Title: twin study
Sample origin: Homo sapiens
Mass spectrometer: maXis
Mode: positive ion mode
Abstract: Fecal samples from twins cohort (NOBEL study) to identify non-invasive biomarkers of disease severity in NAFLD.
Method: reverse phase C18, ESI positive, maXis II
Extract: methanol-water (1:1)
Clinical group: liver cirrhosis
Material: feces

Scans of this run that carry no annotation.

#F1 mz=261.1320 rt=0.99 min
84.0816 / 7%
86.0913 / 6%
117.0555 / 7%
120.0716 / 4%
129.0737 / 8%
135.0411 / 5%
135.0785 / 6%
136.0755 / 5%
150.0655 / 7%
157.1066 / 5%
162.0754 / 6%
177.0850 / 5%
187.1118 / 8%
195.0205 / 5%
197.1686 / 5%
200.9892 / 6%
203.1290 / 3%
205.1259 / 8%
209.1476 / 7%
213.0124 / 5%
213.0296 / 5%
219.0138 / 7%
224.0896 / 6%
226.1197 / 6%
227.1265 / 8%
227.1524 / 4%
237.0286 / 6%
247.1486 / 5%
253.1390 / 6%
261.1289 / 100%

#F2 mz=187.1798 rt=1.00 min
84.0408 / 4%
84.0760 / 4%
84.9600 / 2%
85.0620 / 4%
86.0946 / 19%
102.0916 / 6%
110.0756 / 7%
114.0904 / 3%
116.9809 / 5%
123.0783 / 3%
153.9455 / 5%
157.0682 / 4%
164.0769 / 6%
165.0162 / 4%
168.9871 / 5%
170.1578 / 32%
183.1356 / 6%
187.1817 / 100%

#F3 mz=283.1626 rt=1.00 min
83.0464 / 8%
83.0626 / 7%
86.0965 / 10%
101.0610 / 19%
117.0896 / 8%
122.0536 / 10%
140.1178 / 9%
150.9649 / 6%
151.1214 / 11%
162.0189 / 8%
165.0912 / 7%
183.0100 / 6%
183.1046 / 7%
195.1709 / 7%
198.0702 / 10%
199.0130 / 6%
208.0777 / 5%
212.9887 / 8%
223.7988 / 7%
228.0997 / 12%
228.1160 / 10%
233.0677 / 6%
239.1375 / 6%
247.2418 / 8%
261.0604 / 9%
265.1181 / 6%
265.2466 / 7%
283.1609 / 100%

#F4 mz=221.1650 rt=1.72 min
86.0948 / 23%
87.1008 / 12%
91.0565 / 16%
133.0434 / 5%
135.0541 / 7%
136.9896 / 7%
139.0521 / 4%
191.0270 / 7%
204.1376 / 11%
205.1408 / 8%
221.1665 / 100%

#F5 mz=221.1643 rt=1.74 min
91.0501 / 14%
129.1021 / 3%
136.0819 / 6%
157.9745 / 5%
168.0995 / 3%
170.9627 / 2%
173.0876 / 5%
201.7940 / 6%
204.1352 / 20%
205.1410 / 5%
205.8703 / 4%
207.1434 / 6%
211.0562 / 5%
216.9709 / 4%
217.0638 / 3%
221.1658 / 100%

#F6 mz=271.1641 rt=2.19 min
81.0339 / 4%
84.0767 / 8%
95.0842 / 9%
101.0573 / 7%
103.0483 / 14%
128.0446 / 10%
136.0761 / 4%
136.9599 / 8%
137.0769 / 7%
153.0733 / 8%
171.1498 / 6%
173.1249 / 5%
176.1110 / 9%
187.0245 / 6%
188.1017 / 4%
196.0788 / 7%
198.1170 / 9%
205.1326 / 10%
216.1040 / 7%
227.1392 / 10%
237.1227 / 8%
253.1569 / 9%
271.1644 / 100%

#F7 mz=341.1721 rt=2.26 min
94.0655 / 12%
118.0654 / 19%
120.0804 / 15%
123.0494 / 10%
126.0891 / 10%
130.0818 / 10%
131.0800 / 12%
147.1134 / 11%
155.0949 / 15%
162.0577 / 12%
163.1478 / 10%
168.0656 / 12%
169.0781 / 16%
173.0867 / 10%
174.0580 / 10%
175.0674 / 12%
177.1065 / 12%
187.0924 / 24%
189.0198 / 13%
190.0374 / 10%
205.0959 / 16%
208.0807 / 14%
219.0669 / 10%
241.0698 / 15%
241.1301 / 17%
255.0619 / 11%
259.1700 / 16%
262.1388 / 10%
269.1090 / 11%
284.1201 / 14%
289.6807 / 13%
294.1277 / 11%
297.1188 / 22%
303.1346 / 13%
334.1570 / 13%
341.1682 / 100%

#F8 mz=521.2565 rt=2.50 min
123.0398 / 14%
126.0872 / 13%
127.0391 / 16%
128.0708 / 19%
131.0695 / 14%
138.1306 / 14%
145.0976 / 18%
168.0797 / 12%
176.0792 / 15%
186.0851 / 13%
195.0615 / 13%
202.0860 / 13%
205.1157 / 14%
231.0802 / 12%
268.0311 / 13%
279.1028 / 21%
284.0964 / 28%
290.0439 / 15%
290.1090 / 16%
296.1162 / 17%
317.0898 / 22%
323.1354 / 20%
327.2098 / 19%
348.9296 / 13%
352.0780 / 14%
352.6554 / 12%
368.1852 / 13%
411.2259 / 16%
438.2222 / 15%
454.7251 / 14%
462.2766 / 17%
477.8269 / 12%
507.5136 / 15%
516.9123 / 13%
519.3312 / 13%
521.2571 / 100%

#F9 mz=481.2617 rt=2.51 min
83.0661 / 9%
110.0753 / 12%
121.0779 / 11%
125.0627 / 9%
133.0569 / 10%
159.0915 / 8%
164.1018 / 10%
165.0625 / 13%
180.0471 / 9%
180.1056 / 9%
187.1190 / 15%
192.0682 / 8%
193.0948 / 10%
197.0953 / 9%
202.0902 / 11%
204.0764 / 10%
217.1084 / 16%
247.1370 / 9%
248.1152 / 13%
252.1065 / 11%
271.0055 / 9%
271.0901 / 12%
293.1235 / 9%
313.6713 / 9%
318.1060 / 10%
356.6920 / 9%
367.1722 / 10%
382.1187 / 13%
389.6531 / 10%
426.0983 / 10%
434.6982 / 9%
457.6627 / 9%
474.2566 / 10%
478.1684 / 10%
479.1804 / 11%
481.2640 / 100%

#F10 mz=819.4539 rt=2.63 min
87.0433 / 2%
89.0652 / 1%
110.0726 / 1%
116.0682 / 1%
131.0722 / 1%
133.0807 / 1%
136.0769 / 1%
156.0688 / 1%
170.0255 / 1%
178.1176 / 2%
183.8403 / 1%
196.0980 / 1%
220.0938 / 1%
237.0863 / 1%
260.0885 / 1%
288.0344 / 2%
293.0602 / 1%
317.1128 / 1%
332.1570 / 1%
433.1987 / 1%
468.2462 / 1%
492.1317 / 1%
515.2992 / 1%
672.8281 / 1%
735.3356 / 1%
741.3976 / 1%
747.7427 / 1%
750.5025 / 1%
765.9514 / 1%
798.4747 / 1%
799.4788 / 1%
810.3503 / 1%
815.4993 / 2%
816.5071 / 2%
817.5010 / 1%
819.4587 / 100%

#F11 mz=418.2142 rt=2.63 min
89.0608 / 7%
107.0653 / 5%
110.0714 / 6%
118.0718 / 5%
126.0674 / 5%
126.0932 / 9%
133.0818 / 7%
136.0341 / 6%
163.0253 / 10%
169.0627 / 5%
170.9728 / 5%
172.1048 / 7%
180.1049 / 9%
201.0473 / 5%
210.1158 / 6%
214.1345 / 6%
219.0541 / 6%
219.1289 / 5%
225.0713 / 8%
226.1071 / 5%
237.0580 / 5%
242.0174 / 6%
242.1076 / 6%
257.0832 / 7%
267.1340 / 5%
295.1561 / 5%
305.1592 / 9%
316.1217 / 5%
335.6687 / 6%
343.6625 / 6%
349.1769 / 10%
376.7118 / 5%
377.2102 / 8%
402.1576 / 7%
405.2028 / 7%
418.2140 / 100%

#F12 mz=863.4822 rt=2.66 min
84.0439 / 2%
84.0794 / 2%
97.0264 / 2%
145.0803 / 1%
158.0864 / 2%
165.1202 / 2%
167.0798 / 2%
169.0655 / 2%
180.1041 / 3%
187.1088 / 2%
188.1500 / 2%
195.0798 / 1%
203.1009 / 1%
204.0715 / 2%
219.0892 / 1%
235.1106 / 2%
265.1708 / 2%
276.1301 / 2%
282.0678 / 2%
303.1509 / 2%
331.1647 / 2%
347.1623 / 2%
354.1351 / 2%
382.1500 / 2%
386.1599 / 2%
419.2042 / 2%
447.1742 / 2%
462.2297 / 2%
474.6625 / 2%
483.1886 / 2%
484.1751 / 2%
568.2841 / 2%
620.2018 / 2%
728.4677 / 2%
807.6313 / 3%
863.4839 / 100%
